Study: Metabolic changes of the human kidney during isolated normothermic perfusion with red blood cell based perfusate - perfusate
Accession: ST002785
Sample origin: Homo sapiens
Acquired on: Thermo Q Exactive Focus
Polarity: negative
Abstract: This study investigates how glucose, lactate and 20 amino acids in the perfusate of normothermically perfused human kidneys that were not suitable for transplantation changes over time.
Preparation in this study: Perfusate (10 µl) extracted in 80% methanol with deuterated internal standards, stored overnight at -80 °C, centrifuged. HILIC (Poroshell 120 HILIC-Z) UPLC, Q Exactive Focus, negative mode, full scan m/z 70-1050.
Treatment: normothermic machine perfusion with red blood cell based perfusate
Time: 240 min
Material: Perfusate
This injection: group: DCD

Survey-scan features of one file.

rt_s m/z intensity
700 465.068 4.4e5
700 291.083 6.8e5
700 533.067 4.8e5
700 256.947 2.9e5
701 448.898 9.4e5
701 78.956 3.0e5
702 290.897 9.3e5
702 464.036 6.2e5
702 174.893 2.1e6
702 372.890 2.7e5
703 175.017 2.1e6
703 426.021 3.1e5
703 462.042 3.4e6
703 291.895 6.5e5
703 138.935 3.7e5
703 625.856 2.6e5
703 191.019 7.0e6
703 203.415 1.1e6
703 406.840 8.3e5
703 202.916 6.4e5
703 350.748 5.1e5
703 292.893 4.4e5
703 156.895 3.0e5
704 78.958 2.2e6
704 351.092 5.0e5
704 185.941 3.0e5
704 175.959 1.1e7
704 157.949 1.7e6
704 407.838 8.9e5
704 583.802 4.0e5
704 408.835 3.9e5
704 724.827 2.6e5
704 526.884 4.7e7
704 176.960 1.1e7
704 351.923 8.1e6
704 702.846 6.9e6
704 614.865 1.0e6
704 200.953 7.4e5
704 372.879 4.8e5
704 374.866 4.1e5
705 80.975 2.2e6
705 907.350 5.0e5
705 460.860 4.9e5
705 352.924 7.3e6
705 713.836 2.8e5
705 554.844 2.5e5
705 174.956 9.7e8
705 350.920 3.2e8
705 156.946 1.5e8
705 790.826 2.0e6
705 88.988 1.8e6
705 158.950 1.6e6
705 887.320 5.0e5
705 203.914 4.2e5
705 791.327 3.0e5
705 801.815 2.8e5
705 76.979 2.8e5
706 550.829 7.1e5
706 643.410 3.2e5
706 388.867 2.9e5
706 403.832 2.6e5
706 995.326 2.6e5
706 80.975 2.2e6
706 96.969 1.2e6
706 966.785 5.3e5
707 878.806 1.7e6
707 528.888 1.6e6
707 358.905 6.0e5
707 256.938 1.2e6
707 726.791 8.3e5
707 432.903 5.4e5
707 450.875 4.0e5
707 156.895 3.4e5
707 527.888 1.7e6
707 731.391 5.2e5
707 799.339 4.1e5
708 350.744 5.6e5
708 759.934 2.8e5
708 548.866 8.6e5
708 351.097 6.1e5
708 78.958 2.3e6
708 819.371 6.3e5
708 975.296 3.4e5
708 174.895 2.3e6
708 372.902 1.8e6
708 638.005 1.4e6
708 583.974 8.0e5
708 252.934 8.0e5
708 582.803 3.4e5
708 445.035 3.0e5
708 791.827 2.8e5
709 174.907 3.9e5
709 394.836 2.7e5
709 351.102 3.0e5
710 234.923 1.7e6
710 156.999 3.2e5
710 275.882 3.6e5
711 444.031 1.5e6
711 392.876 3.1e6
711 284.897 6.2e5
711 78.958 2.0e6
711 463.044 5.7e5
713 332.910 4.2e5
713 274.882 2.8e6
714 174.893 1.8e6
714 78.958 1.6e6
715 78.958 1.5e6
716 175.020 8.3e5
716 78.958 1.3e6
717 78.959 1.0e6
717 120.038 7.4e5
718 156.998 2.9e5
719 78.958 1.1e6
721 174.895 8.9e5
723 78.958 9.6e5
724 78.959 5.9e5
726 174.893 7.5e5
727 73.029 7.7e5
727 305.875 4.5e5
727 115.007 2.7e5
728 564.840 1.5e6
729 78.958 7.5e5
729 175.018 6.7e5
731 388.876 5.9e6
731 272.933 2.9e6
731 174.894 6.6e5
731 175.020 3.8e5
731 602.796 3.8e5
731 78.958 7.5e5
732 426.832 1.2e6
732 115.007 2.8e5
733 308.900 8.9e5
733 142.975 3.6e5
733 212.912 1.8e7
733 157.994 1.2e6
733 214.910 1.2e6
733 312.887 3.1e5
734 78.958 7.0e5
734 310.889 2.2e6
734 158.970 7.0e5
734 444.076 3.8e5
734 499.998 3.1e5
735 96.969 5.8e5
735 114.980 2.7e5
736 156.990 2.8e7
736 158.989 2.1e6
736 254.967 3.1e5
736 137.996 7.9e5
737 174.895 5.4e5
738 174.892 3.9e5
738 115.007 3.3e5
738 78.958 6.2e5
739 448.814 3.3e5
739 175.020 4.4e5
739 191.019 5.1e6
740 291.083 1.5e6
740 288.072 1.3e6
740 410.858 1.5e6
740 548.866 4.1e5
740 165.019 1.8e6
740 121.029 4.1e5
740 147.030 3.0e5
741 239.016 1.4e6
741 175.060 7.8e5
741 174.893 3.6e5
741 570.848 2.6e5
741 372.902 5.6e6
741 294.915 4.6e6
741 238.994 1.4e6
741 432.840 8.6e5
741 196.983 6.4e5
741 78.958 5.8e5
741 484.024 3.7e5
743 78.958 5.3e5
743 292.926 6.2e5
743 398.900 4.2e5
743 514.843 3.2e5
744 376.918 1.1e6
744 316.897 7.0e5
744 140.971 5.9e5
744 196.938 4.8e7
744 256.960 9.9e6
744 394.884 3.9e6
744 320.997 1.1e6
744 278.986 7.7e5
744 262.955 6.0e5
744 592.830 2.9e5
744 120.038 8.3e5
744 360.989 4.4e5
744 344.958 3.0e5
744 115.007 2.8e5
745 140.971 8.2e5
745 458.922 4.2e5
746 141.060 7.3e5
747 416.866 3.0e6
747 198.943 5.9e5
747 278.941 2.7e7
747 403.000 4.8e5
747 636.793 3.0e5
747 480.904 2.6e5
748 438.848 3.2e5
748 87.009 9.9e5
748 154.062 7.6e5
748 280.946 4.5e5
749 120.038 7.5e5
749 140.972 1.0e6
749 141.060 5.3e5
751 360.944 9.1e6
751 142.996 2.6e6
751 404.908 6.0e5
751 264.926 4.2e5
751 127.001 4.0e6
751 78.959 4.5e5
752 151.026 3.4e5
752 120.038 8.6e5
752 305.023 2.5e7
752 427.018 1.6e6
752 89.024 1.4e6
752 279.945 9.1e5
752 209.004 6.1e5
752 361.948 5.8e5
753 141.017 4.1e8
753 223.020 4.9e7
753 387.026 7.1e6
753 143.021 3.6e6
753 628.935 5.5e5
753 520.851 3.9e5
753 443.951 3.1e5
753 99.006 1.1e7
753 574.993 7.0e5
753 291.007 5.5e5
753 551.032 5.4e5
753 602.854 3.6e5
753 656.995 3.0e5
754 469.029 2.1e6
754 78.958 4.3e5
754 101.981 6.8e5
754 117.929 5.2e5
754 553.011 2.6e5
754 142.020 1.9e7
754 263.012 9.1e6
754 345.015 5.1e6
754 442.948 3.7e6
754 224.023 3.2e6
754 382.926 2.7e6
754 122.022 2.3e6
754 464.930 2.3e6
754 498.869 1.3e6
754 546.932 1.1e6
754 492.990 9.3e5
754 120.038 8.3e5
754 143.991 3.2e5
754 247.984 2.9e5
754 373.010 2.6e5
755 116.928 4.6e6
755 450.085 8.3e5
755 340.916 6.7e5
755 307.027 4.3e5
755 362.924 3.0e5
755 154.947 2.9e5
755 94.980 4.3e6
755 156.997 3.7e5
755 225.024 6.0e5
755 580.872 5.2e5
755 568.914 3.0e5
756 300.923 4.1e6
756 410.987 2.0e6
756 524.951 1.1e6
756 368.976 8.3e5
756 120.038 7.4e5
756 509.021 5.1e5
756 450.979 4.6e5
756 532.088 3.8e5
756 232.979 3.3e5
756 434.949 3.1e5
756 166.993 3.1e5
756 328.984 2.7e6
756 172.958 1.7e6
756 224.999 4.1e5
756 510.106 3.0e5
756 470.033 2.8e5
756 181.009 1.7e7
756 194.906 1.3e6
756 155.032 4.4e5
756 486.912 4.0e5
757 144.975 4.5e5
758 428.103 1.3e6
758 141.059 3.5e5
758 246.981 5.1e6
758 140.972 9.6e5
758 87.009 8.4e5
758 120.038 8.1e5
758 133.051 3.9e5
758 384.905 3.3e5
760 115.007 2.8e5
760 158.939 5.6e5
760 141.063 7.9e5
761 140.973 8.3e5
761 352.945 4.1e5
762 286.973 1.2e6
762 324.884 2.6e5
762 270.942 5.3e5
762 258.986 3.8e5
762 141.061 8.5e5
764 302.903 3.7e5
764 78.958 3.9e5
765 204.970 1.8e6
765 258.913 1.2e6
765 218.920 4.2e5
765 280.921 2.5e5
766 140.971 6.6e5
766 176.983 9.4e5
767 368.081 1.1e6
767 146.966 9.1e5
767 236.931 7.1e5
769 78.958 3.8e5
770 162.960 5.4e5
770 174.894 2.7e5
771 100.985 1.1e6
772 141.062 4.8e5
774 115.007 2.6e5
774 141.062 3.4e5
774 140.973 3.3e5
775 146.046 7.5e5
777 115.007 2.7e5
777 78.958 3.7e5
778 147.030 3.2e5
778 175.060 9.1e5
779 165.019 2.1e6
779 121.029 4.4e5
780 289.104 3.0e5
782 174.895 2.8e5
783 115.007 3.0e5
783 191.019 4.5e6
783 78.958 3.2e5
783 175.018 3.0e5
784 288.072 2.0e6
784 291.083 1.7e6
788 129.019 2.7e5
791 175.017 2.6e5
791 78.958 3.2e5
795 115.007 2.9e5
801 174.895 2.9e5
802 78.958 3.2e5
803 115.007 2.8e5
804 175.019 2.7e5
806 78.958 2.7e5
809 175.017 2.6e5
811 350.920 7.9e6
811 462.042 8.8e5
811 526.884 2.6e5
812 78.958 2.8e5
817 78.958 2.6e5
829 78.958 2.6e5
841 78.958 2.6e5
956 87.009 6.6e5
957 119.035 1.9e7
961 184.136 1.3e6
978 145.098 1.9e6
993 121.031 6.4e5
1004 120.038 9.3e5
1028 392.876 3.8e5
1047 173.009 8.4e5
1108 274.882 3.7e6
1110 156.001 4.3e5
1112 275.882 3.9e5
1112 112.985 6.4e5
1116 227.005 1.1e6
1117 156.998 3.0e5
1122 166.984 2.2e6
1122 348.095 6.6e5
1123 352.859 3.6e5
1124 155.002 8.4e6
1129 234.923 2.5e6
1132 252.934 2.1e6
1133 330.911 7.9e5
1135 312.900 4.2e5
1140 343.994 2.6e5
1141 216.854 3.2e5
1144 347.102 1.4e6
1150 192.911 5.1e5
1153 196.903 4.5e5
1153 194.906 1.0e7
1153 195.906 1.7e6
1153 272.883 8.9e5
1153 315.041 7.1e5
1153 284.919 3.7e5
1154 288.073 2.4e6
1154 291.083 7.1e5
1172 289.104 2.9e5
1182 166.054 3.3e6
1184 286.078 7.7e6
1193 247.990 3.9e5
1199 287.081 6.6e5
1226 235.953 1.0e6
1226 208.934 2.8e5
1227 94.980 4.5e6
1229 172.958 1.1e6
1233 115.007 6.1e5
1282 115.007 8.3e5
